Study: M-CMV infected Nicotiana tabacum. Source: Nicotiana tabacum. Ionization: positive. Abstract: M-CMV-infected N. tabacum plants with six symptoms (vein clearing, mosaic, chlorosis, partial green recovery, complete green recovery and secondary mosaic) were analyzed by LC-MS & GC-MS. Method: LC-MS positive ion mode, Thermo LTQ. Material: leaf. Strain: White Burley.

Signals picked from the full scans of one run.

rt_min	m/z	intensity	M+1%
3.19	442.3	1.1e5	29
3.19	204.2	1.1e5	-
3.19	447.3	4.4e4	-
3.19	354.7	3.9e4	-
3.19	601.5	3.6e4	-
3.19	390.5	3.2e4	-
3.19	487.4	3.1e4	41
3.19	384.2	2.8e4	-
3.19	316.2	2.4e4	-
3.19	275.5	2.1e4	-
3.19	441.6	2.0e4	-
3.20	209.2	4.3e4	-
3.20	430.4	2.3e4	-
3.21	437.4	5.3e4	-
3.21	710.5	3.5e4	39
3.21	431.6	2.6e4	-
3.22	139.1	8.8e4	15
3.22	450.9	7.0e4	-
3.22	726.4	5.2e4	-
3.22	156.1	2.4e4	-
3.22	302.3	2.3e4	-
3.23	448.3	4.4e4	-
3.23	540.3	3.8e4	-
3.23	511.9	2.8e4	-
3.23	517.2	2.3e4	-
3.23	568.5	2.3e4	-
3.23	510.6	2.1e4	-
3.24	596.4	4.7e4	36
3.24	86.3	2.9e4	-
3.24	328.3	2.1e4	-
3.24	748.5	4.9e4	46
3.24	397.1	4.8e4	32
3.24	584.5	2.5e4	-
3.24	359.2	2.0e4	-
3.25	214.0	4.7e4	-
3.25	386.0	3.6e4	42
3.25	577.6	3.0e4	-
3.25	326.8	2.1e4	-
3.26	492.1	9.5e4	29
3.26	497.2	3.5e4	-
3.26	386.3	3.4e4	-
3.26	457.7	2.6e4	-
3.26	505.4	2.5e4	-
3.26	630.9	2.4e4	-
3.26	370.2	2.3e4	-
3.26	467.1	2.1e4	-
3.26	252.1	7.9e4	-
3.26	226.2	6.1e4	-
3.26	295.4	4.2e4	-
3.26	518.9	3.4e4	-
3.26	231.1	3.1e4	-
3.26	190.1	3.1e4	-
3.26	489.4	2.1e4	-
3.27	189.1	9.2e4	-
3.27	272.2	8.2e4	-
3.27	274.2	3.5e4	-
3.27	500.2	2.6e4	-
3.27	254.2	2.5e4	-
3.27	327.1	2.2e4	-
3.28	286.3	4.8e4	-
3.28	551.9	4.5e4	-
3.28	460.4	3.6e4	-
3.28	540.3	3.6e4	-
3.28	273.2	3.6e4	-
3.28	441.2	2.1e4	-
3.29	218.9	7.7e4	-
3.29	240.1	4.7e4	-
3.29	404.2	2.4e4	-
3.29	588.5	2.3e4	-
3.29	336.3	2.0e4	-
3.30	159.1	6.7e4	-
3.30	481.4	4.6e4	34
3.30	644.4	3.9e4	41
3.30	458.7	2.7e4	-
3.30	618.5	2.1e4	-
3.30	368.4	8.9e4	-
3.30	396.3	2.2e4	-
3.31	462.4	3.0e4	-
3.31	729.5	2.3e4	-
3.32	225.1	8.7e4	-
3.32	406.2	5.9e4	33
3.32	600.5	5.6e4	43
3.32	242.1	3.6e4	-
3.32	734.8	2.9e4	-
3.32	411.3	2.4e4	-
3.33	518.2	6.6e4	-
3.33	316.4	5.0e4	-
3.33	296.1	4.6e4	-
3.33	676.7	3.0e4	46
3.33	523.4	2.4e4	-
3.33	338.0	7.1e4	30
3.33	343.3	5.6e4	-
3.33	518.3	3.1e4	-
3.33	676.2	2.2e4	61
3.33	663.2	2.2e4	-
3.34	352.4	4.2e4	-
3.34	254.3	3.5e4	-
3.34	290.4	2.8e4	-
3.35	239.1	1.0e5	-
3.35	364.4	9.6e4	38
3.35	703.5	6.4e4	-
3.35	710.5	4.1e4	47
3.35	307.2	3.8e4	-
3.35	282.2	3.3e4	-
3.35	222.1	2.4e4	-
3.35	369.3	2.1e4	-
3.35	726.4	5.6e4	42
3.35	294.3	4.5e4	-
3.35	602.6	3.0e4	-
3.35	326.9	2.1e4	-
3.36	506.3	8.3e4	40
3.36	238.2	7.4e4	-
3.36	641.7	4.2e4	-
3.36	459.7	2.3e4	-
3.36	315.3	2.2e4	-
3.37	642.3	1.1e5	32
3.37	647.5	6.6e4	35
3.37	520.2	4.5e4	-
3.37	147.1	2.5e4	-
3.38	564.4	1.2e5	33
3.38	418.2	3.4e4	-
3.38	268.0	3.3e4	-
3.38	429.4	2.5e4	-
3.38	412.4	2.5e4	-
3.38	533.6	2.3e4	-
3.38	230.1	2.2e4	-
3.39	368.4	5.6e4	-
3.39	343.3	4.5e4	-
3.39	504.5	3.1e4	-
3.39	229.2	3.0e4	-
3.39	505.5	2.2e4	-
3.40	430.1	6.9e4	43
3.40	435.4	3.4e4	-
3.40	251.2	2.8e4	-
3.40	252.2	2.8e4	-
3.40	790.2	2.1e4	36
3.41	270.3	6.2e4	-
3.41	332.4	3.9e4	-
3.41	536.3	3.4e4	-
3.41	458.3	2.8e4	-
3.41	544.4	2.8e4	-
3.41	333.4	2.6e4	-
3.41	463.4	2.2e4	-
3.41	857.0	2.1e4	-
3.41	538.2	7.0e4	39
3.41	434.2	6.8e4	-
3.41	344.4	5.1e4	-
3.41	439.4	3.2e4	-
3.41	345.4	2.6e4	-
3.41	537.3	2.5e4	-
3.41	384.4	2.3e4	-
3.41	440.5	2.2e4	-
3.41	514.4	2.1e4	-
3.41	535.4	2.0e4	-
3.42	86.3	3.7e4	-
3.42	510.6	2.0e4	-
3.43	278.4	5.6e4	-
3.43	483.3	2.7e4	-
3.43	722.5	2.4e4	53
3.43	644.2	2.1e4	-
3.43	686.3	2.1e4	-
3.43	298.0	1.0e5	23
3.43	390.4	8.0e4	-
3.43	346.3	3.0e4	-
3.44	303.4	4.8e4	-
3.44	688.4	2.6e4	-
3.44	523.4	2.3e4	-
3.45	272.3	5.6e4	-
3.45	173.1	5.0e4	-
3.45	518.3	4.8e4	48
3.45	459.5	3.6e4	-
3.45	443.3	2.8e4	-
3.45	224.1	2.1e4	-
3.46	150.1	1.0e5	-
3.46	219.1	3.1e4	-
3.46	175.1	3.0e4	-
3.46	213.1	2.8e4	-
3.46	228.2	2.1e4	-
3.47	418.0	9.0e4	30
3.47	608.6	7.1e4	-
3.47	313.2	6.8e4	-
3.47	423.3	4.4e4	-
3.47	496.7	3.2e4	-
3.47	314.0	3.0e4	-
3.47	533.1	2.2e4	-
3.48	350.3	3.6e4	-
3.48	534.4	3.3e4	-
3.48	176.1	3.2e4	-
3.48	146.0	2.7e4	-
3.48	508.3	2.0e4	-
3.48	535.8	3.1e4	-
3.48	258.2	2.9e4	-
3.48	315.8	2.3e4	-
3.48	665.4	2.1e4	-
3.49	642.3	6.9e4	23
3.49	482.3	4.8e4	-
3.49	378.3	4.0e4	-
3.49	647.5	3.6e4	42
3.49	328.3	2.3e4	-
3.49	664.3	2.1e4	-
